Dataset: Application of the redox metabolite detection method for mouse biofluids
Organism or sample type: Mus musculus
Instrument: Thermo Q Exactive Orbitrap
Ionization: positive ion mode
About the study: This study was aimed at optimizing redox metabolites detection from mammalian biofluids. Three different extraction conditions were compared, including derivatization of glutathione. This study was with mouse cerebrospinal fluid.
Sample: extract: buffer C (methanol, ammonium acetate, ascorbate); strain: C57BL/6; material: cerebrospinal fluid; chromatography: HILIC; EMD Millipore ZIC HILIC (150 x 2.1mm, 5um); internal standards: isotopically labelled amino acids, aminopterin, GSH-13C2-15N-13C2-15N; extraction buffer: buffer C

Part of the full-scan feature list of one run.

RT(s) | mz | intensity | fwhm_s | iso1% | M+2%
11 | 135.101 | 6.8e5 | 6 | - | -
15 | 74.113 | 1.2e5 | 32 | - | -
18 | 74.114 | 1.0e5 | 30 | - | -
25 | 135.101 | 6.4e5 | 44 | - | -
39 | 114.091 | 6.7e5 | 21 | - | -
49 | 102.128 | 1.4e6 | 6 | - | -
51 | 130.159 | 2.8e6 | 14 | - | -
52 | 74.096 | 2.2e7 | 9 | - | -
57 | 114.091 | 6.4e5 | 44 | - | -
58 | 74.096 | 2.5e7 | 20 | - | -
58 | 102.128 | 1.6e6 | 30 | - | -
66 | 130.159 | 3.3e6 | 24 | - | -
66 | 135.101 | 5.5e5 | 20 | - | -
67 | 74.094 | 1.0e5 | 33 | - | -
78 | 74.096 | 1.6e7 | 17 | - | -
82 | 135.101 | 5.3e5 | 24 | - | -
93 | 74.096 | 1.2e7 | 17 | - | -
99 | 75.100 | 5.5e5 | 8 | - | -
104 | 130.159 | 1.4e6 | 125 | - | -
104 | 75.100 | 5.7e5 | 11 | - | -
107 | 74.098 | 1.0e5 | 29 | - | -
108 | 930.425 | 8.3e4 | 9 | 49 | -
111 | 371.101 | 9.2e4 | 11 | - | -
111 | 538.163 | 8.5e4 | 42 | - | -
113 | 431.384 | 2.4e5 | 15 | 29 | -
113 | 459.415 | 8.1e4 | 12 | - | -
114 | 421.317 | 1.7e6 | 14 | 27 | -
114 | 610.183 | 1.8e5 | 26 | 50 | 40
114 | 338.341 | 1.4e5 | 15 | 30 | -
114 | 684.201 | 1.1e5 | 24 | 60 | -
116 | 393.285 | 6.1e6 | 14 | 22 | 3
116 | 449.348 | 5.1e6 | 14 | 25 | 4
116 | 376.259 | 2.1e6 | 14 | 25 | 3
116 | 282.279 | 2.2e5 | 14 | 19 | -
116 | 310.310 | 9.6e4 | 11 | - | -
117 | 304.175 | 4.9e5 | 11 | 15 | -
117 | 332.206 | 1.4e5 | 12 | 27 | -
117 | 287.148 | 1.1e5 | 11 | - | -
120 | 219.195 | 3.1e5 | 14 | 13 | -
120 | 237.196 | 2.4e5 | 90 | - | -
120 | 256.263 | 8.7e4 | 18 | - | -
122 | 236.222 | 1.4e5 | 18 | - | -
123 | 191.164 | 2.2e6 | 11 | 11 | -
123 | 183.078 | 2.4e5 | 12 | - | -
123 | 115.112 | 1.8e5 | 12 | - | -
123 | 208.190 | 1.5e5 | 11 | - | -
123 | 173.153 | 1.2e5 | 11 | - | -
123 | 273.253 | 1.1e5 | 24 | - | -
126 | 177.148 | 1.4e5 | 11 | - | -
128 | 74.096 | 1.1e7 | 35 | 5 | -
128 | 102.128 | 9.1e5 | 83 | - | -
128 | 228.195 | 6.0e5 | 27 | 13 | -
128 | 113.060 | 4.0e5 | 18 | 8 | -
128 | 214.180 | 3.4e5 | 23 | 16 | -
128 | 219.122 | 2.4e5 | 9 | - | -
128 | 236.149 | 1.5e5 | 11 | - | -
128 | 217.107 | 1.4e5 | 12 | - | -
128 | 264.180 | 8.7e4 | 11 | - | -
129 | 135.101 | 6.3e5 | 29 | - | -
129 | 238.089 | 4.8e5 | 12 | 18 | 33
129 | 200.164 | 3.4e5 | 26 | 15 | -
129 | 238.110 | 3.0e5 | 14 | - | -
129 | 220.088 | 3.0e5 | 12 | 19 | 38
129 | 365.300 | 2.9e5 | 12 | 18 | -
129 | 198.149 | 1.2e5 | 11 | - | -
129 | 238.195 | 1.2e5 | 8 | - | -
131 | 252.078 | 1.7e5 | 11 | - | -
131 | 272.258 | 1.7e5 | 14 | 19 | -
131 | 186.149 | 1.4e5 | 26 | - | -
132 | 238.099 | 7.5e7 | 12 | 14 | 32
132 | 235.090 | 3.5e5 | 12 | 13 | -
132 | 239.097 | 3.5e5 | 11 | - | -
132 | 613.350 | 1.2e5 | 12 | - | -
132 | 241.093 | 1.2e5 | 12 | - | -
132 | 216.195 | 9.0e4 | 11 | - | -
134 | 289.248 | 2.1e5 | 9 | - | -
135 | 125.015 | 2.2e6 | 17 | 8 | 31
135 | 226.180 | 6.7e5 | 11 | 15 | -
135 | 244.190 | 4.6e5 | 11 | 18 | -
135 | 166.042 | 1.4e5 | 17 | - | -
135 | 163.031 | 1.3e5 | 17 | - | -
135 | 432.279 | 1.2e5 | 11 | - | -
135 | 189.046 | 9.5e4 | 17 | - | -
135 | 238.003 | 9.1e4 | 14 | - | -
137 | 172.133 | 3.2e5 | 20 | 14 | -
137 | 115.054 | 1.0e5 | 17 | - | -
138 | 224.083 | 2.9e7 | 12 | 13 | 33
138 | 207.057 | 5.1e6 | 14 | 13 | 31
138 | 179.062 | 1.2e6 | 15 | 13 | 29
138 | 222.068 | 2.7e5 | 12 | - | -
138 | 309.190 | 2.1e5 | 8 | - | -
138 | 206.073 | 1.6e5 | 12 | - | -
138 | 246.065 | 9.2e4 | 9 | - | -
138 | 343.295 | 8.7e4 | 12 | - | -
140 | 254.094 | 2.3e6 | 18 | 14 | 32
140 | 388.253 | 1.7e5 | 11 | - | -
140 | 224.074 | 1.6e5 | 11 | - | -
140 | 225.081 | 1.1e5 | 12 | - | -
140 | 449.365 | 1.1e5 | 32 | - | -
140 | 326.216 | 8.6e4 | 9 | - | -
